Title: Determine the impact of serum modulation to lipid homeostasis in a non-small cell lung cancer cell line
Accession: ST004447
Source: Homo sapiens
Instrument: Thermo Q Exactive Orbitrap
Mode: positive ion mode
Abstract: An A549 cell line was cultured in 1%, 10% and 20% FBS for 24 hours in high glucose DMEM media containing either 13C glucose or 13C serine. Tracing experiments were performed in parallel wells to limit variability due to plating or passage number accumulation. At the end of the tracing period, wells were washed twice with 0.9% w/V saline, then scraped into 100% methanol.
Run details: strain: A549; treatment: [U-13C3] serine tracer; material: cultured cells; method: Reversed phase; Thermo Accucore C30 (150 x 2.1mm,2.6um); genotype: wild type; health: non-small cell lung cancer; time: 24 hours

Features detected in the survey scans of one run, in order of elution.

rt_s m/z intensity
590 420.222 2.2e5
590 645.271 1.7e5
590 519.241 1.2e5
590 349.205 1.1e5
592 354.336 1.0e5
592 550.386 1.1e5
593 482.324 1.4e5
597 452.394 9.0e4
601 589.225 6.7e5
601 397.146 4.5e5
601 326.128 1.9e5
601 352.232 1.1e5
601 294.191 1.0e5
601 408.368 9.7e4
601 389.250 8.7e4
613 364.341 1.1e5
613 311.294 8.6e4
619 589.225 6.2e5
619 645.272 1.1e5
620 347.315 8.5e4
627 320.315 1.0e5
627 589.225 6.1e5
627 675.507 1.3e5
627 514.395 9.3e4
627 528.374 9.2e4
627 602.447 8.9e4
637 532.366 1.0e5
643 628.194 1.7e5
647 645.272 1.9e5
647 389.250 1.0e5
657 244.190 1.4e5
657 228.196 1.4e5
657 508.376 9.5e4
658 226.180 1.2e5
658 209.153 8.2e4
660 386.326 8.4e4
661 408.308 2.1e5
661 473.281 9.6e4
676 510.392 8.1e4
685 466.329 1.2e5
690 538.387 1.0e5
697 358.277 1.8e5
702 298.310 1.1e5
704 284.294 4.9e5
707 228.195 2.5e5
707 386.326 9.5e4
708 244.190 2.3e5
709 501.371 4.3e5
710 408.308 1.8e5
713 524.302 9.8e4
714 540.326 8.5e4
716 523.299 2.6e5
724 589.225 7.1e5
724 596.327 7.0e5
724 645.272 1.1e5
726 402.357 9.8e4
728 297.278 1.1e5
736 440.446 8.4e4
737 412.414 1.2e5
737 395.388 2.5e5
745 400.378 8.8e4
746 295.299 1.5e5
747 582.206 1.2e5
750 284.294 8.7e4
757 628.194 6.3e5
757 393.297 1.0e5
761 310.310 1.7e5
765 656.225 1.2e5
766 631.192 8.1e4
772 482.456 1.3e5
773 279.158 4.1e5
773 435.321 1.2e5
773 340.393 9.6e4
774 454.292 4.6e5
774 630.191 1.8e5
774 422.325 9.9e4
775 1193.818 2.2e5
775 562.379 1.2e5
775 465.429 1.2e5
775 449.336 1.7e5
776 820.519 6.0e5
776 556.420 4.1e5
776 408.310 1.6e5
776 492.403 1.1e5
776 561.376 3.5e5
777 464.372 1.2e5
779 552.402 1.8e5
780 522.204 1.5e5
784 298.310 2.1e5
786 372.318 1.1e5
788 388.342 2.6e5
788 341.305 9.7e4
788 311.294 2.6e5
789 416.373 2.9e5
789 393.297 2.8e5
789 704.210 1.1e5
792 336.326 1.8e5
795 312.326 2.6e5
797 369.351 1.4e5
812 401.341 1.1e5
814 730.244 1.2e5
819 313.321 2.1e5
820 312.326 1.3e5
822 704.211 3.0e5
825 538.145 1.5e5
826 540.498 8.9e4
830 705.211 1.2e5
831 703.213 4.3e5
838 726.506 1.0e5
841 441.334 1.3e5
844 749.543 1.0e5
849 494.360 2.1e5
854 460.414 1.5e5
854 488.446 1.0e5
854 435.419 8.4e4
858 369.428 2.2e5
859 298.310 5.9e5
860 357.383 5.1e5
860 334.307 2.1e5
862 510.487 8.2e4
863 596.222 3.2e5
863 482.493 1.4e5
863 437.435 3.7e5
863 454.461 2.8e5
863 749.543 2.0e5
863 342.336 9.5e4
863 459.417 9.5e4
867 597.222 1.5e5
869 652.490 1.7e5
876 752.521 1.3e5
876 489.427 9.6e4
877 484.472 1.6e5
878 512.504 9.1e4
880 411.093 8.5e4
882 507.477 1.2e5
882 524.504 1.7e5
882 614.160 1.4e5
882 552.535 1.2e5
883 678.506 3.2e5
885 623.386 2.4e5
885 668.443 1.4e5
887 612.163 5.0e5
887 640.412 1.3e5
887 746.519 9.3e4
887 647.511 8.2e4
887 679.510 1.3e5
889 777.233 7.0e5
889 758.285 3.7e5
889 793.322 1.5e5
889 552.196 1.0e5
889 407.269 8.4e4
890 776.296 4.7e5
890 821.354 2.3e5
890 798.278 2.1e5
890 321.315 5.0e5
890 697.657 3.9e5
890 376.297 2.2e5
890 303.304 9.9e4
890 780.229 9.5e4
890 722.533 8.1e4
891 759.288 1.1e5
891 796.262 2.4e5
892 791.307 2.4e5
892 472.436 1.7e5
892 554.515 8.9e4
892 494.418 8.5e4
892 805.264 8.2e4
892 819.338 3.5e5
892 779.230 2.5e5
894 804.263 1.3e5
895 729.525 3.1e5
899 441.297 1.8e5
901 419.315 4.2e5
901 488.394 9.6e4
902 329.156 1.3e5
903 464.373 1.9e5
904 911.480 3.8e5
904 673.527 1.9e5
904 867.516 2.4e5
905 969.438 8.1e4
905 705.525 9.0e4
907 433.331 1.3e5
907 647.422 2.5e5
907 704.522 2.3e5
908 810.527 9.7e4
914 710.490 1.6e5
915 682.459 1.4e5
916 665.432 9.2e4
917 676.491 8.5e4
918 860.543 2.2e5
919 582.544 1.4e5
924 886.559 5.8e5
924 891.514 1.4e5
926 692.522 8.9e4
929 836.543 1.2e5
930 670.241 4.1e5
930 791.307 1.6e5
930 819.339 1.1e5
931 672.239 1.2e5
932 730.539 9.9e4
